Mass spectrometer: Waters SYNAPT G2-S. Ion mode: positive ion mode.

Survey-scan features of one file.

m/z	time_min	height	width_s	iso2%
703.4495	9.89	1.1e4	73	-
768.0745	9.89	1.0e4	42	-
735.6570	9.89	1.0e4	34	-
729.2811	9.89	1.0e4	30	-
743.6696	9.89	1.0e4	30	-
785.4915	9.96	2.3e4	64	-
784.4992	9.96	1.8e4	60	-
711.4531	9.96	1.5e4	90	-
689.4409	9.96	1.0e4	47	-
847.5285	9.96	9.7e3	26	-
677.4193	9.96	8.9e3	54	-
814.7097	9.96	7.8e3	21	-
844.5389	10.04	1.5e4	26	-
801.5105	10.04	1.3e4	50	-
817.5072	10.04	1.2e4	72	-
737.9633	10.04	1.1e4	77	-
728.8644	10.04	9.9e3	25	-
755.9726	10.04	9.2e3	33	-
738.7942	10.04	7.5e3	59	-
762.4709	10.10	1.4e4	25	-
766.4840	10.10	1.2e4	30	-
770.6804	10.10	8.2e3	42	-
788.0932	10.10	7.2e3	21	-
732.4653	10.19	1.6e4	30	-
808.5018	10.19	1.3e4	35	-
791.4892	10.19	1.2e4	50	-
779.8884	10.19	8.5e3	17	-
779.6909	10.19	8.4e3	59	-
766.8904	10.19	8.2e3	55	-
827.5296	10.19	8.2e3	55	-
758.0809	10.19	8.2e3	17	-
771.4735	10.19	8.1e3	33	-
811.0132	10.19	7.8e3	63	-
847.5401	10.19	7.5e3	79	-
768.4703	10.19	7.5e3	38	-
837.0264	10.19	7.3e3	21	-
798.9089	10.19	6.7e3	30	-
771.5020	10.19	6.5e3	84	-
746.9739	10.19	5.6e3	26	-
761.4897	10.25	1.0e4	30	-
769.6897	10.25	7.7e3	16	-
788.9993	10.25	6.6e3	62	-
761.8767	10.31	8.5e3	17	-
752.6728	10.31	7.4e3	17	-
793.4903	10.31	7.4e3	29	-
676.4316	10.31	6.8e3	29	-
697.6313	10.31	6.2e3	21	-
753.2684	10.31	5.9e3	34	-
750.4882	10.31	5.5e3	42	-
778.2450	10.31	5.1e3	16	-
811.7086	10.31	4.8e3	21	-
839.5347	10.39	9.7e3	42	-
756.2750	10.39	8.7e3	29	-
756.0726	10.39	7.7e3	38	-
791.2945	10.39	7.1e3	21	-
765.9926	10.39	6.9e3	51	-
741.9721	10.39	6.6e3	38	-
752.0812	10.39	5.6e3	21	-
666.4214	10.39	5.3e3	26	-
808.0087	10.39	5.3e3	26	-
791.5115	10.45	1.1e4	29	-
790.5085	10.45	8.8e3	29	-
735.2624	10.45	7.2e3	17	-
760.4686	10.45	7.1e3	29	-
744.0660	10.45	6.9e3	50	-
746.2779	10.45	6.8e3	29	-
709.2411	10.45	6.6e3	24	-
704.2655	10.45	6.5e3	24	-
732.4545	10.45	6.4e3	67	-
793.0005	10.45	6.4e3	26	-
743.0761	10.45	6.3e3	17	-
760.6848	10.45	5.5e3	62	-
713.8589	10.45	5.5e3	29	-
669.4244	10.45	5.5e3	26	-
730.4504	10.45	5.4e3	53	-
641.3999	10.45	5.1e3	26	-
801.7116	10.45	5.1e3	38	-
697.4412	10.53	9.4e3	55	-
754.4840	10.53	8.1e3	45	-
780.3133	10.53	6.3e3	21	-
675.4191	10.53	5.9e3	43	-
721.2822	10.53	5.7e3	55	-
846.5274	10.53	5.0e3	22	-
755.4729	10.59	9.7e3	58	-
793.8983	10.59	7.5e3	38	-
772.5003	10.59	7.3e3	26	-
763.4915	10.59	6.9e3	79	-
755.8746	10.59	6.9e3	50	-
729.4547	10.59	6.8e3	50	-
679.4261	10.59	6.6e3	79	-
716.4632	10.59	6.3e3	55	-
688.4416	10.59	5.7e3	43	-
792.9063	10.59	5.4e3	50	-
767.0846	10.59	5.3e3	29	-
838.5251	10.59	5.1e3	17	-
784.8982	10.59	5.0e3	21	-
724.1186	10.59	4.9e3	26	-
717.6496	10.68	7.6e3	26	-
842.5404	10.68	7.3e3	29	-
717.4619	10.68	6.6e3	26	-
830.5363	10.68	6.6e3	38	-
750.6625	10.68	6.5e3	24	-
746.0768	10.68	6.4e3	24	-
727.4648	10.68	6.3e3	74	-
696.4329	10.68	6.3e3	67	-
763.6864	10.68	6.1e3	21	-
776.5020	10.68	6.1e3	76	-
760.4912	10.68	6.1e3	29	-
755.0814	10.68	6.1e3	21	-
755.6714	10.68	5.7e3	41	-
758.2789	10.68	5.3e3	41	-
726.6502	10.68	5.3e3	50	-
841.5358	10.68	5.3e3	38	-
758.0797	10.68	5.0e3	38	-
728.6663	10.68	4.8e3	70	-
730.4779	10.68	4.8e3	58	-
820.5301	10.68	4.7e3	33	-
846.5406	10.74	6.3e3	41	-
681.4362	10.74	5.8e3	58	-
701.4393	10.74	5.7e3	87	-
805.3075	10.74	5.1e3	21	-
758.4950	10.74	5.0e3	75	-
788.0946	10.74	5.0e3	21	-
712.0441	10.74	5.0e3	36	-
758.5664	10.74	4.9e3	29	-
700.0410	10.74	4.8e3	24	-
768.5010	10.74	4.8e3	101	-
753.4817	10.80	7.5e3	29	-
813.5243	10.80	7.3e3	53	-
767.4854	10.80	7.2e3	70	-
804.5207	10.80	6.4e3	51	-
784.0026	10.80	6.0e3	34	-
767.6786	10.80	5.2e3	26	-
803.5209	10.88	7.1e3	46	-
736.4801	10.88	6.5e3	51	-
824.5227	10.88	6.0e3	41	-
728.4735	10.88	5.6e3	70	-
740.4776	10.88	5.5e3	74	-
720.6516	10.88	5.0e3	41	-
777.3081	10.88	4.9e3	29	-
748.2960	10.88	4.7e3	46	-
765.4868	10.94	6.3e3	46	-
746.4820	10.94	5.4e3	26	-
711.8521	10.94	5.3e3	29	-
711.6499	10.94	4.6e3	17	-
731.2682	11.02	4.6e3	21	-
757.4890	11.08	5.9e3	92	-
752.8727	11.08	5.1e3	21	-
791.5004	11.16	7.1e3	29	-
685.4323	11.16	6.6e3	45	-
726.4472	11.16	6.6e3	45	-
801.5097	11.16	6.0e3	50	-
731.0725	11.16	5.8e3	21	-
741.4851	11.16	5.3e3	29	-
779.5032	11.16	5.3e3	21	-
694.4431	11.16	4.9e3	62	-
798.7117	11.16	4.8e3	16	-
772.4840	11.22	6.7e3	67	-
703.4498	11.22	6.5e3	62	-
684.4341	11.22	5.8e3	71	-
784.4893	11.22	4.9e3	24	-
717.4509	11.28	7.2e3	41	-
704.4424	11.28	6.1e3	41	-
713.4605	11.28	5.9e3	41	-
754.4753	11.28	4.9e3	45	-
756.4789	11.36	5.8e3	29	-
675.4326	11.36	4.9e3	34	-
734.4758	11.42	5.6e3	54	-
744.4774	11.42	5.1e3	54	-
725.4667	11.50	6.4e3	25	-
759.4905	11.56	4.6e3	75	-
829.5252	11.65	1.1e4	24	-
793.5055	11.65	4.9e3	16	-
736.4746	11.65	4.9e3	37	-
716.4510	11.71	4.6e3	46	-
739.4752	12.39	5.3e3	70	-
170.0966	12.95	4.7e3	171	-
124.0873	13.21	1.1e4	58	-
103.9561	13.29	1.7e4	21	-
144.9825	13.29	1.0e4	21	-
105.9543	13.29	8.2e3	21	-
806.5664	13.43	2.3e4	22	-
767.4830	13.43	1.8e4	21	-
772.4858	13.43	1.8e4	12	-
726.4549	13.43	1.7e4	21	-
746.4695	13.43	1.6e4	17	-
762.4812	13.43	1.4e4	24	-
782.4897	13.43	1.3e4	26	-
723.4550	13.43	1.3e4	12	-
808.5085	13.43	1.2e4	26	-
788.3910	13.43	9.6e3	29	-
714.7756	13.43	8.7e3	17	-
765.4729	13.43	8.3e3	29	-
802.4968	13.43	7.8e3	21	-
113.9641	13.64	5.8e4	37	-
141.9590	13.64	1.2e4	33	-
241.8837	13.70	8.7e3	15	-
213.8888	13.70	5.8e3	15	-
131.9301	13.78	9.0e3	17	-
137.9878	13.97	2.3e4	53	-
